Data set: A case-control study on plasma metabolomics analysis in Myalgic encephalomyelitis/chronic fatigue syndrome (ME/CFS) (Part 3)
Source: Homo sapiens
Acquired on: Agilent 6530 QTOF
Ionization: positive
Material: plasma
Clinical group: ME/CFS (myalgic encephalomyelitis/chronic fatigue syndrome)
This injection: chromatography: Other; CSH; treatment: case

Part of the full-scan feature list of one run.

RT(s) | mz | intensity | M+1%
472 | 664.459 | 3.2e3 | -
472 | 548.926 | 2.8e3 | -
472 | 283.261 | 2.5e3 | -
472 | 662.644 | 3.3e3 | 58
472 | 390.282 | 3.1e3 | -
472 | 165.111 | 2.9e3 | -
473 | 269.248 | 3.1e3 | -
473 | 206.092 | 2.8e3 | -
473 | 664.569 | 2.3e3 | -
473 | 766.579 | 2.3e3 | -
474 | 275.277 | 4.0e3 | -
474 | 464.374 | 4.4e3 | -
474 | 302.145 | 3.1e3 | -
474 | 537.438 | 2.8e3 | -
474 | 592.947 | 2.6e3 | -
475 | 368.423 | 2.2e3 | -
475 | 426.199 | 7.4e3 | -
475 | 242.120 | 3.8e3 | -
475 | 624.628 | 3.6e3 | 47
476 | 254.243 | 2.8e3 | -
476 | 195.123 | 4.9e3 | -
476 | 566.945 | 3.4e3 | 31
476 | 178.122 | 3.2e3 | -
476 | 538.450 | 2.8e3 | -
476 | 748.034 | 2.6e3 | -
477 | 924.013 | 3.7e3 | -
477 | 238.209 | 3.2e3 | -
477 | 508.862 | 2.4e3 | -
477 | 532.900 | 4.7e3 | -
477 | 536.436 | 4.6e3 | -
477 | 906.259 | 4.4e3 | 66
477 | 560.948 | 2.5e3 | -
478 | 252.227 | 3.5e3 | -
478 | 254.240 | 3.1e3 | -
478 | 668.650 | 3.1e3 | 49
479 | 152.048 | 2.6e3 | -
479 | 138.124 | 3.5e3 | -
479 | 151.099 | 2.2e3 | -
480 | 138.126 | 4.1e3 | -
480 | 381.285 | 2.4e3 | -
481 | 230.139 | 3.5e3 | -
481 | 258.100 | 2.8e3 | -
481 | 300.288 | 5.2e3 | -
481 | 619.619 | 4.2e3 | 42
481 | 165.113 | 3.5e3 | -
481 | 680.664 | 3.4e3 | -
481 | 352.251 | 3.2e3 | -
481 | 256.820 | 3.0e3 | -
481 | 533.905 | 2.5e3 | -
482 | 618.616 | 6.1e3 | -
482 | 723.729 | 3.9e3 | -
482 | 737.749 | 2.4e3 | -
482 | 252.222 | 2.8e3 | -
482 | 214.089 | 2.7e3 | -
482 | 752.569 | 2.5e3 | -
482 | 658.608 | 2.4e3 | -
483 | 228.107 | 4.1e3 | -
483 | 283.263 | 3.0e3 | -
483 | 242.123 | 2.3e3 | -
483 | 302.147 | 3.2e3 | -
483 | 323.197 | 2.4e3 | -
484 | 924.020 | 2.3e3 | -
484 | 219.204 | 2.4e3 | -
485 | 508.868 | 2.3e3 | -
486 | 252.226 | 3.6e3 | -
486 | 300.149 | 5.2e3 | -
486 | 272.258 | 2.5e3 | -
486 | 924.007 | 2.4e3 | -
487 | 199.174 | 3.5e3 | -
487 | 200.074 | 3.4e3 | -
487 | 150.026 | 2.3e3 | -
487 | 228.103 | 4.1e3 | -
488 | 352.108 | 3.2e3 | -
488 | 350.250 | 2.4e3 | -
489 | 550.629 | 4.0e3 | 45
489 | 712.680 | 2.6e3 | -
489 | 255.234 | 6.9e3 | -
489 | 238.209 | 4.2e3 | -
489 | 300.285 | 3.7e3 | -
490 | 198.859 | 2.4e3 | -
490 | 283.260 | 2.8e3 | -
490 | 607.563 | 2.7e3 | -
490 | 436.327 | 2.3e3 | -
491 | 642.601 | 5.8e3 | -
491 | 542.475 | 2.5e3 | -
491 | 352.247 | 4.1e3 | -
491 | 480.388 | 2.9e3 | -
491 | 302.148 | 2.6e3 | -
492 | 195.121 | 4.1e3 | -
492 | 726.695 | 3.9e3 | 48
492 | 151.098 | 2.3e3 | -
492 | 643.601 | 3.2e3 | -
493 | 230.138 | 3.3e3 | -
493 | 258.100 | 2.9e3 | -
494 | 269.251 | 2.9e3 | -
494 | 502.821 | 2.4e3 | -
494 | 267.256 | 6.8e3 | -
494 | 153.134 | 3.1e3 | -
494 | 269.247 | 2.7e3 | -
494 | 159.027 | 2.6e3 | -
494 | 592.951 | 2.4e3 | -
495 | 238.207 | 3.0e3 | -
496 | 464.376 | 3.5e3 | -
496 | 254.823 | 2.5e3 | -
497 | 454.233 | 2.3e3 | -
498 | 369.350 | 3.9e3 | -
498 | 450.361 | 3.2e3 | -
498 | 480.395 | 2.5e3 | -
499 | 230.138 | 3.9e3 | -
499 | 606.974 | 2.6e3 | -
499 | 165.111 | 2.3e3 | -
499 | 633.635 | 9.3e3 | -
499 | 751.762 | 7.6e3 | 43
499 | 205.188 | 3.3e3 | -
499 | 258.104 | 2.4e3 | -
500 | 737.747 | 9.0e3 | 56
500 | 275.277 | 3.0e3 | -
500 | 136.068 | 2.8e3 | -
500 | 214.087 | 2.6e3 | -
500 | 694.681 | 8.4e3 | 69
500 | 538.447 | 3.7e3 | -
501 | 634.640 | 3.3e3 | -
501 | 672.624 | 4.7e3 | 61
501 | 258.097 | 3.8e3 | -
501 | 592.953 | 2.9e3 | -
501 | 524.883 | 2.4e3 | -
502 | 199.173 | 4.7e3 | -
502 | 302.143 | 4.2e3 | -
503 | 523.881 | 4.7e3 | -
503 | 166.097 | 3.5e3 | -
504 | 436.330 | 4.0e3 | -
504 | 426.200 | 6.9e3 | -
504 | 350.250 | 2.5e3 | -
505 | 300.146 | 6.0e3 | -
505 | 752.563 | 3.0e3 | -
505 | 454.236 | 2.4e3 | -
505 | 188.055 | 6.2e3 | -
505 | 493.407 | 5.3e3 | -
505 | 228.105 | 3.6e3 | -
505 | 982.278 | 2.7e3 | 70
506 | 980.273 | 3.4e3 | -
506 | 254.242 | 3.9e3 | -
506 | 206.090 | 3.7e3 | -
506 | 980.282 | 2.6e3 | -
506 | 151.098 | 2.5e3 | -
506 | 125.986 | 2.3e3 | -
507 | 981.273 | 2.9e3 | -
507 | 265.145 | 2.6e3 | -
508 | 250.987 | 3.7e3 | -
508 | 464.376 | 3.7e3 | -
508 | 269.250 | 3.1e3 | -
508 | 205.188 | 2.9e3 | -
508 | 199.172 | 2.7e3 | -
508 | 543.489 | 2.5e3 | -
509 | 194.117 | 5.8e3 | -
509 | 238.211 | 3.6e3 | -
509 | 381.286 | 3.0e3 | -
509 | 543.482 | 2.8e3 | -
510 | 736.629 | 2.5e3 | -
510 | 664.658 | 6.8e3 | 50
511 | 230.136 | 2.8e3 | -
511 | 646.646 | 2.4e3 | -
511 | 542.483 | 5.6e3 | -
511 | 323.194 | 2.5e3 | -
511 | 467.241 | 2.3e3 | -
512 | 194.120 | 5.1e3 | -
513 | 195.122 | 4.7e3 | -
513 | 153.137 | 4.2e3 | -
513 | 592.950 | 2.5e3 | -
513 | 302.143 | 3.1e3 | -
514 | 450.358 | 2.4e3 | -
514 | 134.097 | 2.4e3 | -
515 | 748.039 | 3.0e3 | -
515 | 778.635 | 2.9e3 | -
516 | 440.218 | 7.2e3 | -
516 | 242.121 | 3.4e3 | -
516 | 275.273 | 2.4e3 | -
516 | 242.224 | 6.2e3 | -
516 | 550.624 | 3.0e3 | -
516 | 196.864 | 2.9e3 | -
516 | 560.949 | 2.4e3 | -
516 | 209.231 | 2.4e3 | -
516 | 350.308 | 2.2e3 | -
517 | 136.070 | 3.8e3 | -
517 | 154.122 | 2.6e3 | -
518 | 230.142 | 3.3e3 | -
518 | 283.264 | 2.5e3 | -
518 | 663.458 | 2.8e3 | -
519 | 323.198 | 2.3e3 | -
519 | 134.100 | 2.9e3 | -
520 | 464.373 | 4.0e3 | -
520 | 314.778 | 2.3e3 | -
520 | 752.562 | 3.0e3 | -
521 | 236.167 | 6.1e3 | -
521 | 269.252 | 3.5e3 | -
521 | 126.109 | 2.3e3 | -
521 | 536.914 | 2.2e3 | -
521 | 230.137 | 3.0e3 | -
521 | 254.822 | 2.8e3 | -
521 | 454.233 | 2.2e3 | -
